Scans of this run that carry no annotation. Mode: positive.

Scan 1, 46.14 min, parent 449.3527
290.1713 | 100
291.2251 | 93
141.1203 | 48
289.0870 | 32
431.3914 | 19
308.3013 | 16
143.1258 | 13
309.1681 | 8
100.1023 | 7
150.0817 | 6
413.3019 | 5
151.0193 | 4
389.3366 | 4
432.3507 | 4
403.3472 | 3
307.3338 | 3

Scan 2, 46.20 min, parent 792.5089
651.5164 | 100
774.1439 | 12
464.3232 | 10
510.2106 | 8
342.3757 | 7
341.2238 | 7
650.3607 | 6
762.4716 | 5
374.1447 | 5
602.6776 | 4
366.1663 | 4
550.2250 | 4
367.1808 | 4
638.4135 | 4
381.3290 | 4
714.5021 | 4
731.6416 | 4
683.4298 | 3
749.6781 | 3
764.4656 | 3
521.4373 | 3
183.9352 | 3
369.3251 | 3
733.5090 | 3
577.6503 | 3

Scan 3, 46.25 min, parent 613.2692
596.2132 | 100
239.1890 | 44
339.9498 | 25
595.3712 | 12

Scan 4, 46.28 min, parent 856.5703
183.9653 | 100
671.5005 | 58
769.5236 | 30
184.9660 | 21
649.5251 | 14
758.5544 | 10
186.0356 | 8
207.8729 | 6
768.8521 | 4

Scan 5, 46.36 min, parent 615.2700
598.1124 | 100
239.2307 | 29
241.2498 | 12
341.9810 | 11
240.2677 | 8
340.1735 | 6

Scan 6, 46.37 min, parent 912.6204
729.3832 | 100
652.5413 | 25
727.5524 | 22
286.9907 | 18
434.2785 | 12
448.3740 | 12
422.3191 | 11
147.8699 | 11
881.3419 | 11
295.9647 | 11
252.7357 | 11
383.4552 | 10
269.2937 | 10
770.4946 | 10
453.5089 | 9
347.3768 | 9
169.9410 | 9

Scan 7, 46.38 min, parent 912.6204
727.5073 | 100
853.3702 | 26
729.4630 | 23
652.6110 | 22
726.6582 | 15
854.4158 | 13
827.5245 | 7
725.6155 | 6
894.6128 | 6
728.2174 | 6
825.6447 | 5
287.0122 | 4
651.7386 | 4
895.7499 | 3

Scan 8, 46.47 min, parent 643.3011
341.3531 | 100
627.7744 | 70
623.5312 | 69
297.2803 | 67
283.1776 | 67
285.1319 | 41
324.1165 | 41
395.3471 | 37
510.3494 | 37
348.2590 | 34
594.4972 | 21
278.0721 | 20
626.7242 | 13

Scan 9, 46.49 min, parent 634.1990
294.3401 | 100
293.2908 | 79
265.2398 | 78
196.7968 | 75
267.2815 | 71
542.5088 | 65
616.5662 | 60
440.3663 | 53
560.6743 | 47
349.2980 | 42
307.3610 | 30
617.3058 | 24
614.2651 | 15
276.7744 | 10

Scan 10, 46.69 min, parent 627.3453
341.3236 | 100
340.2546 | 98
339.2929 | 63
342.2351 | 35
343.3776 | 26
271.2641 | 10
204.2191 | 8
308.3226 | 8
268.2872 | 7
225.2509 | 7
270.1060 | 7
266.9830 | 7
196.1644 | 6
187.2159 | 5
173.0606 | 5
465.4946 | 5
171.1085 | 5
599.2687 | 5
396.6916 | 4
205.1668 | 4
362.2536 | 4
259.3050 | 4
501.3727 | 4
212.2094 | 3
174.0937 | 3
584.6434 | 3
135.1165 | 3

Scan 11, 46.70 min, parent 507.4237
489.4687 | 100
438.4659 | 32
283.2354 | 27
435.4778 | 18
389.3571 | 15
241.1688 | 13
285.0077 | 13
447.7226 | 12
333.9518 | 10
451.4093 | 8
420.1864 | 8
257.2890 | 8
358.2769 | 7

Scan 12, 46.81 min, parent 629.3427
611.2968 | 100
620.9362 | 71
344.3619 | 39
343.6901 | 34
282.1432 | 28
271.2762 | 26
287.1378 | 26
167.1153 | 24
536.6118 | 21
289.2666 | 20
566.2747 | 17
427.0522 | 17
185.0836 | 15
162.1743 | 10
345.4102 | 9
476.2562 | 8
341.2608 | 7
153.1243 | 5

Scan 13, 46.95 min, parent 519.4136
501.5128 | 100
474.2298 | 36
473.5665 | 25
502.2609 | 21
234.1436 | 16
459.2438 | 15
377.3972 | 14
445.3217 | 13
511.8160 | 13
378.2951 | 12
237.1688 | 11
500.5598 | 11
484.5214 | 9
337.3091 | 7
491.2303 | 6
147.9737 | 6
387.3883 | 6
371.2227 | 6
334.7975 | 6
503.0060 | 5
373.2257 | 5
359.2881 | 4
475.4856 | 4
264.1413 | 4
291.2823 | 4
461.3343 | 4
357.0546 | 3
431.1971 | 3

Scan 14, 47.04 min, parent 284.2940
266.2962 | 100
248.1449 | 58
267.2547 | 21
249.2155 | 9
265.2516 | 9
116.1273 | 7
196.1330 | 6
222.8609 | 6
228.1945 | 5
102.1138 | 4
128.0419 | 4
250.2325 | 4
184.1616 | 4
138.0836 | 4
214.2417 | 4
173.0974 | 3
224.2465 | 3
137.0289 | 3
97.0933 | 3

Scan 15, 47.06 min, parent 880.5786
183.9841 | 100
552.2300 | 28
695.6102 | 12
793.5627 | 8
568.3659 | 5
487.2365 | 5
553.2930 | 5
837.5408 | 4
373.1780 | 4

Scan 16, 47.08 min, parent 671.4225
385.3005 | 100
653.6837 | 29
545.5724 | 22
573.5819 | 19
612.3673 | 18
654.5656 | 15
311.2213 | 15
361.2972 | 12
644.8447 | 11
314.3491 | 11
269.1904 | 10
312.2247 | 9
213.1029 | 9
216.9766 | 8
359.4377 | 8
267.1745 | 8
530.3496 | 7
365.3889 | 7
263.3148 | 7
407.2883 | 7
611.4669 | 7
466.2092 | 7
293.1493 | 7
613.4847 | 7
325.3115 | 6
443.3942 | 6
449.3843 | 6
413.1965 | 6

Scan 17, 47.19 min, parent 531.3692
247.0511 | 100
265.1651 | 43
448.2831 | 41
264.2681 | 26
248.0901 | 23
181.9790 | 15
163.9621 | 12
205.9937 | 11
285.3376 | 7
458.0469 | 6
302.9272 | 5
513.5366 | 4
218.0724 | 4
311.2461 | 3

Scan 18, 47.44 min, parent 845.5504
585.5669 | 100
660.5332 | 46
827.6089 | 19
758.4822 | 11
747.5404 | 11
815.5764 | 8
802.5811 | 7
559.3278 | 6
207.9669 | 5
678.7152 | 5
586.2794 | 4
638.6637 | 4
725.3605 | 4
701.4761 | 4
722.5922 | 4
601.6179 | 4
786.5781 | 4
580.3701 | 3

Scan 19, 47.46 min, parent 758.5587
183.9580 | 100
184.9905 | 28
700.2695 | 12
185.9775 | 11
699.5449 | 9

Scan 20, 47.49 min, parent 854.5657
795.5404 | 100
184.0422 | 77
671.6285 | 23
794.5208 | 15
767.5400 | 13
549.5963 | 10
809.6320 | 7
286.9045 | 7
613.5622 | 7
577.8538 | 4
568.4443 | 3
756.8534 | 3

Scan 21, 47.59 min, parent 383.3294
365.2866 | 100
177.0529 | 52
207.1130 | 50
325.2763 | 26
271.1462 | 22
301.3174 | 19
191.0982 | 14
229.1089 | 11
299.1990 | 10
257.1542 | 10
203.0219 | 9
149.0286 | 8
355.3416 | 7
193.1870 | 7
217.1720 | 6
287.2250 | 6
159.0310 | 6
189.1404 | 6
253.1625 | 5
123.1022 | 5
175.1434 | 5
239.1628 | 5
309.2491 | 5
171.0596 | 5
163.0954 | 4
199.1862 | 4
313.1869 | 4
326.9860 | 4

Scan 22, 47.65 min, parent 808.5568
808.5465 | 100
184.0111 | 23
623.5752 | 18
667.7009 | 16
601.5770 | 12
721.5165 | 10
765.5983 | 7
341.3056 | 7
790.7385 | 6
421.4126 | 6
496.1299 | 5
710.5988 | 4
524.3064 | 4
454.3516 | 3
235.2362 | 3
662.6666 | 3
636.4608 | 3
695.3435 | 3
388.2455 | 3
309.2586 | 3
336.2787 | 3
488.3252 | 2
207.9872 | 2
447.3445 | 2
412.0143 | 2
185.0444 | 2
748.4569 | 2
525.5096 | 2

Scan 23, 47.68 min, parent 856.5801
183.9474 | 100
769.5149 | 16
671.5493 | 9
528.4083 | 6
287.0414 | 5
514.6797 | 4
840.2841 | 3

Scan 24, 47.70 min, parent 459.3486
442.3111 | 100
376.2469 | 55
206.0156 | 19
170.1446 | 10
443.4049 | 5
254.2631 | 5
320.3932 | 4

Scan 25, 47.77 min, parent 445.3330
428.2939 | 100
362.2305 | 56
206.0188 | 20
170.0981 | 8
429.1169 | 7
306.2858 | 3
242.2295 | 3

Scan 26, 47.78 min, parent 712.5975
532.5401 | 100
531.5714 | 98
264.2372 | 69
265.2256 | 68
571.4609 | 43
549.5585 | 42
550.5470 | 41
530.5853 | 33
266.2185 | 17
534.5546 | 14
533.5365 | 13
548.5834 | 12
695.3397 | 9
519.6906 | 4
520.5671 | 4

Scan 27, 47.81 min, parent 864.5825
184.0444 | 100
681.6033 | 47
554.4266 | 35
766.8462 | 16
855.7798 | 11
784.5525 | 10
778.8995 | 9
438.3989 | 8
713.3844 | 7
846.7487 | 7
727.5219 | 5
480.3414 | 5
654.5624 | 5
777.3579 | 5
456.4143 | 5
258.1032 | 4
754.5300 | 4
502.9252 | 4
462.4199 | 4

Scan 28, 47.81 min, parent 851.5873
102.0549 | 100
184.0732 | 65
279.2678 | 8
185.0774 | 7
95.0858 | 5
121.1011 | 4
97.0652 | 4

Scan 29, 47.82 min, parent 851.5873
732.6946 | 100
772.5953 | 55
833.5010 | 47
669.7728 | 28
624.5620 | 27
713.7800 | 24
764.0277 | 21
607.4370 | 17
565.4387 | 15
388.1476 | 15
807.8674 | 14
594.6993 | 12
750.4376 | 12
793.6322 | 11
753.6036 | 10
834.4070 | 7
599.2709 | 7
178.0031 | 6
609.7740 | 4
774.0615 | 4
241.2066 | 3

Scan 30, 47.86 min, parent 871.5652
853.5354 | 100
611.5835 | 68
687.2167 | 63
730.4464 | 49
731.4709 | 36
836.9232 | 33
623.4077 | 30
832.7742 | 25
528.6212 | 24
672.4000 | 23
767.3605 | 21
835.9353 | 20
811.5013 | 19
612.6605 | 18
761.7607 | 18
661.5103 | 17
593.1372 | 15
638.5216 | 15
854.5094 | 13
808.7936 | 13
631.7124 | 13
328.9017 | 11
788.3812 | 11
812.6649 | 11
615.0988 | 10
291.3100 | 9
692.4290 | 9
685.7563 | 9

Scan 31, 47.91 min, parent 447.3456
289.1269 | 100
141.0931 | 51
430.2648 | 43
307.1553 | 29
364.3708 | 19
149.0261 | 9
208.1220 | 8
447.3507 | 7
431.4364 | 6
170.2030 | 3
306.3687 | 3

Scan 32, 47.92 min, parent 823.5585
823.5698 | 100
638.5889 | 61
744.4374 | 29
725.6224 | 24
621.9454 | 18
379.1249 | 16
673.3153 | 16
497.1694 | 14
651.2704 | 13
273.2766 | 12
800.2880 | 4

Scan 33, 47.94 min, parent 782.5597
183.9658 | 100
184.9722 | 27
641.5537 | 26
185.9464 | 10
341.2973 | 4
764.4855 | 4

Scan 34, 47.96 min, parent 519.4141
501.4088 | 100
502.6065 | 49
510.7921 | 26
489.2174 | 21
474.2040 | 19
483.3643 | 16
503.2080 | 16
487.4132 | 15
392.3120 | 13
357.2986 | 12
220.9807 | 11
491.4545 | 11
436.3643 | 10
387.4023 | 10
457.4655 | 9
325.0970 | 9
419.7509 | 8
430.9511 | 7
475.5231 | 6
125.0036 | 6
407.2857 | 6
196.0086 | 5
473.2945 | 5
253.1996 | 5
463.1671 | 5
222.9259 | 4
135.0905 | 4
465.5289 | 4

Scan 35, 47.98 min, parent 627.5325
627.5302 | 100
371.2907 | 77
345.2294 | 64
313.2429 | 43
339.2700 | 30
265.2885 | 27
553.5449 | 27
239.2337 | 24
203.1700 | 23
297.2205 | 23
341.3580 | 23
289.2668 | 22
201.1785 | 19
215.2365 | 18
271.2628 | 16
173.0883 | 16
163.1380 | 15
157.1245 | 15
159.0304 | 14
131.1252 | 14
145.0843 | 13
161.1310 | 13
189.1781 | 12
175.1492 | 11
229.2538 | 11
571.5555 | 11
241.1406 | 11
227.1345 | 10

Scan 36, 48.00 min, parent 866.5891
184.0246 | 100
681.5941 | 40
779.6062 | 34
648.7876 | 24
765.7069 | 18
848.5986 | 18
647.6083 | 17
857.7944 | 17
768.7018 | 16
245.9543 | 16
703.7467 | 16
808.8519 | 15
185.0542 | 15
725.7670 | 13
744.8770 | 12
613.7791 | 11
636.5753 | 11
482.5361 | 10
554.4382 | 10
258.0475 | 10
807.6178 | 9
792.7275 | 9
599.4929 | 9
834.4213 | 8
609.5663 | 8
844.1647 | 8
558.3057 | 8
411.4941 | 8

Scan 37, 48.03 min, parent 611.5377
555.3157 | 100
269.1910 | 11
499.2334 | 10
307.2967 | 6
556.0679 | 5
289.3548 | 3

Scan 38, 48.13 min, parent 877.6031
778.4872 | 100
817.4874 | 76
633.5874 | 53
457.0116 | 51
831.8220 | 44
574.3672 | 42
456.2714 | 41
425.2599 | 40
385.3589 | 39
861.0798 | 30
520.2551 | 27
779.4398 | 22
610.2046 | 21
668.6806 | 20
223.1047 | 18
859.4856 | 15
737.4384 | 11
793.7892 | 8
178.2050 | 7

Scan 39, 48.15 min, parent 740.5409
724.4449 | 100
706.3761 | 94
552.5182 | 86
560.5984 | 45
643.4844 | 42
561.6265 | 40
600.5613 | 37
723.7107 | 32
696.5330 | 28
579.6045 | 23
678.1962 | 20
626.5775 | 16
732.9908 | 12
578.5656 | 12
184.0292 | 12
682.4482 | 12
722.9631 | 11
692.2737 | 11
713.7561 | 7
558.4462 | 7
641.5962 | 7
683.5466 | 6
632.5455 | 6
265.2226 | 6
644.8143 | 6
264.2861 | 5
695.4558 | 5
681.4160 | 5

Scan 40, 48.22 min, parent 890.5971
691.4067 | 100
705.5988 | 88
789.3773 | 67
633.5576 | 16
831.4165 | 14
704.6292 | 13
258.0870 | 12
653.5599 | 12
872.6422 | 11
703.6975 | 10
650.2799 | 10
792.5096 | 7
651.5034 | 7
709.5684 | 6
847.5708 | 5
549.2053 | 5
746.6707 | 5
766.5972 | 5
789.9827 | 4
689.5353 | 4
873.5315 | 4
858.6376 | 4
623.7147 | 4
624.4021 | 4
809.9674 | 3
579.2161 | 3
626.8298 | 3
403.3823 | 3

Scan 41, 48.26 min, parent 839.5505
654.5380 | 100
652.6485 | 27
741.7156 | 21
653.5205 | 18
821.6940 | 7
739.6995 | 6
655.2955 | 3

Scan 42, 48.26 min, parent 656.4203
499.2397 | 100
443.1774 | 21
555.3023 | 12

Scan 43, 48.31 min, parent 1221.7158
611.4220 | 100
555.3467 | 29
499.2927 | 23
892.8240 | 5
610.6560 | 4
1038.9087 | 3

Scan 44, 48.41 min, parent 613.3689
501.2458 | 100
500.2430 | 48
557.3082 | 24
445.1830 | 10
444.1805 | 9
556.3057 | 5
499.2401 | 5

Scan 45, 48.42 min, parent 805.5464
707.6909 | 100
184.2103 | 48
549.6075 | 35
732.5513 | 26
725.9501 | 25
668.8907 | 15
627.7484 | 11
788.4531 | 9
293.3115 | 3

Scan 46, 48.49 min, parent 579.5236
265.2397 | 100
504.4649 | 56
240.2687 | 52
239.1475 | 49
322.2368 | 47
266.2169 | 44
505.5820 | 34
248.3008 | 31
321.2197 | 29
221.1439 | 18
223.2842 | 17
222.0707 | 15
523.6937 | 14
124.0523 | 12
122.9920 | 10
131.0802 | 10
458.2772 | 10
247.1813 | 9
238.2121 | 9
138.0639 | 9
560.5370 | 9
230.1172 | 6
142.0930 | 6
166.0062 | 6
343.2480 | 5
167.1841 | 5
154.0171 | 5
206.1928 | 4

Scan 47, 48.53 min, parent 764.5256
579.5343 | 100
184.0078 | 52
623.5038 | 33
578.5715 | 23
577.6121 | 13
621.5718 | 4

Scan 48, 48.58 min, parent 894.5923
836.6003 | 100
651.6039 | 53
757.5431 | 9
387.3100 | 7
709.4935 | 7
512.2957 | 6
628.2682 | 6
581.3784 | 5
795.9364 | 5
727.7035 | 5
876.9105 | 5
758.7880 | 5
433.3611 | 4
837.2098 | 3
484.2832 | 3
696.5234 | 3
497.5190 | 3

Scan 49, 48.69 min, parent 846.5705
651.6671 | 100
748.7654 | 49
661.5435 | 17
708.4458 | 15
426.3561 | 14
623.5266 | 13
518.5355 | 11
727.6199 | 10
383.1948 | 10
321.1032 | 10
382.0900 | 10
730.5743 | 9
580.0664 | 7
759.5602 | 7
543.4695 | 7
489.5602 | 7
310.2324 | 6
554.3537 | 6
679.5142 | 6
749.6711 | 6
767.8972 | 5
693.7289 | 4
468.2152 | 4
212.0829 | 3

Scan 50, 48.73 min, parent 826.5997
808.7330 | 100
184.0112 | 91
803.7974 | 34
524.3431 | 24
639.6641 | 18
186.0963 | 16
385.2573 | 14
586.1975 | 11
641.7992 | 9
426.4228 | 5
558.5754 | 4

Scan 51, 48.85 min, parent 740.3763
599.4976 | 100
598.5118 | 56
723.1378 | 30
597.6667 | 13
721.5256 | 11
183.9848 | 5

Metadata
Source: Mus musculus
Acquired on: LTQ Orbitrap Velos
Run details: material: brain cortex; treatment: West Nile virus E218A mutant; method: LC-MS/MS lipidomics, positive mode, C18 150 mm; extract: MPLEx chloroform/methanol, lipid phase; strain: C57BL/6J; time: 2 days
Data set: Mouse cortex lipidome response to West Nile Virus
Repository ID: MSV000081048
